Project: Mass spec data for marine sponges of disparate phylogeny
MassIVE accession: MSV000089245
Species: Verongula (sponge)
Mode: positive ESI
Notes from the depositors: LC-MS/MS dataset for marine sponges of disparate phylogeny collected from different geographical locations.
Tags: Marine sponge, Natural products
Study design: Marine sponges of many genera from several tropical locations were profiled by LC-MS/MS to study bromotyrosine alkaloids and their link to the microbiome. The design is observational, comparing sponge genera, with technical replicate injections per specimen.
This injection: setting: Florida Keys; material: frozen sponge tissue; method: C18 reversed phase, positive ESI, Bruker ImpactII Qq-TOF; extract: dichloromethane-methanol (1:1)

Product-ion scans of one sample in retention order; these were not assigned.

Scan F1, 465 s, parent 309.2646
s 33-100%: 110.0710, 309.2643
w 0-8%: 98.0712, 111.0739

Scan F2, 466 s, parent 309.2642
s 33-100%: 110.0711, 309.2645
w 0-8%: 98.0716, 111.0743, 307.2497

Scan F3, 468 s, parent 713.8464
s 33-100%: 292.8807, 294.8780, 713.8492
m 8-33%: 276.8854, 278.8831, 296.8768, 350.9716, 352.9678, 376.9490, 378.9469

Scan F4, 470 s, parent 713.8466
s 33-100%: 292.8805, 294.8783, 713.8502
m 8-33%: 276.8852, 278.8831, 296.8758, 350.9697, 366.9828, 376.9502, 378.9464

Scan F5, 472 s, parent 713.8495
s 33-100%: 292.8802, 294.8782, 713.8518
m 8-33%: 72.0810, 276.8854, 278.8836, 352.9679, 366.9827, 376.9492, 378.9460

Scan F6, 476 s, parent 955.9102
s 33-100%: 110.0711, 205.1082
m 8-33%: 203.0928, 206.1106, 953.9129, 955.9112
w 0-8%: 109.0635, 111.0772, 935.9027, 937.9028

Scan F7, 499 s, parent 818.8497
s 33-100%: 98.0600, 292.8803, 294.8781, 296.8762, 479.9584
m 8-33%: 242.9710, 321.8888, 332.8575, 477.9606, 481.9566

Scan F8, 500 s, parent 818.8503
s 33-100%: 98.0600, 292.8802, 294.8780, 296.8762, 479.9580
m 8-33%: 240.9727, 321.8888, 332.8574, 477.9600, 481.9563

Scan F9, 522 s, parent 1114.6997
s 33-100%: 292.8803, 294.8782, 296.8762, 436.9335, 438.9317, 440.9302
m 8-33%: 319.8736, 418.9059, 445.9164, 802.8201

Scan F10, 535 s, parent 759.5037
s 33-100%: 268.2632, 380.2561
m 8-33%: 269.2667
w 0-8%: 381.2597

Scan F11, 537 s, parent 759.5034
s 33-100%: 268.2629, 380.2557
m 8-33%: 269.2665
w 0-8%: 348.3006, 381.2593

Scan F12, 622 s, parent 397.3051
s 33-100%: 397.3064
m 8-33%: 85.0288, 127.0866, 155.0806
w 0-8%: 109.0765, 112.0767, 395.3742

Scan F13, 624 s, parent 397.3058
s 33-100%: 397.3058
m 8-33%: 112.0758, 127.0867, 175.1072
w 0-8%: 85.0287, 109.0760, 155.0816, 173.0922, 242.2460, 395.3742

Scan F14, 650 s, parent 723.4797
s 33-100%: 373.2345
m 8-33%: 374.2375, 376.3315
w 0-8%: 280.2628, 375.2407

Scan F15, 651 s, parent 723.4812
s 33-100%: 373.2347
m 8-33%: 374.2382, 376.3321
w 0-8%: 375.2407

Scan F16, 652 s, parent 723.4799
s 33-100%: 373.2347
m 8-33%: 374.2383, 376.3324
w 0-8%: 375.2412

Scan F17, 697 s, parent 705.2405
s 33-100%: 282.2786, 705.2404
m 8-33%: 98.0600, 184.0733, 283.2819, 348.9366, 481.0263, 703.2428
w 0-8%: 115.0869, 463.9999

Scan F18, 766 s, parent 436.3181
s 33-100%: 324.3261
m 8-33%: 325.3295
w 0-8%: 85.0285, 122.0716, 159.0767

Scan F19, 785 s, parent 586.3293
s 33-100%: 184.0731
m 8-33%: 586.3292
w 0-8%: 86.0967, 97.0650, 124.9999, 185.0763, 194.1165, 208.0893, 210.0865

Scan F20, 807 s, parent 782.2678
s 33-100%: 138.0666, 184.0736, 336.3268, 782.2673
m 8-33%: 95.0609, 337.3294, 523.5087, 780.2674, 780.5908
w 0-8%: 419.3764

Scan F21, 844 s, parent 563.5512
s 33-100%: 184.0730, 282.2788
m 8-33%: 104.1072, 283.2823
w 0-8%: 86.0968, 95.0858, 114.0915, 124.9994, 247.2413, 265.2519

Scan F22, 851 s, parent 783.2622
s 33-100%: 184.0733
m 8-33%: 110.0714, 322.3104, 780.5894, 783.2621
w 0-8%: 185.0770, 323.3137, 523.5086, 781.2628, 781.5952

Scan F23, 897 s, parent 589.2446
s 33-100%: 589.2452
m 8-33%: 435.3832, 485.2343, 529.2234, 530.2295
w 0-8%: 436.3868, 471.2173, 486.2379, 531.2326, 533.2526

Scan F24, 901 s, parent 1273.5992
s 33-100%: 581.2427, 637.3052, 638.3087
m 8-33%: 582.2463, 1273.6035
w 0-8%: 583.2492, 639.3115

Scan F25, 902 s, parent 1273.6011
s 33-100%: 637.3060, 638.3094
m 8-33%: 581.2430, 1273.6025
w 0-8%: 582.2463, 639.3115

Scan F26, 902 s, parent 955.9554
s 33-100%: 637.3061, 638.3101
m 8-33%: 581.2437, 582.2470, 639.3123

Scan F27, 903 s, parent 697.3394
s 33-100%: 184.0737, 581.2441, 637.3061, 638.3095, 659.2881
m 8-33%: 337.0242, 393.0872, 525.1808, 582.2473
w 0-8%: 526.1867

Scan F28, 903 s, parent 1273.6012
s 33-100%: 581.2430, 637.3056, 638.3089
m 8-33%: 582.2471, 1273.6014
w 0-8%: 583.2501, 639.3122

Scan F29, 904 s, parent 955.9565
s 33-100%: 637.3057, 638.3089
m 8-33%: 581.2431, 582.2460, 639.3113
w 0-8%: 525.1808

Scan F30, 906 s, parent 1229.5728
s 33-100%: 589.2448, 593.2759, 594.2797
m 8-33%: 590.2486, 591.2590
w 0-8%: 435.3842, 590.4185, 592.2617, 595.2822
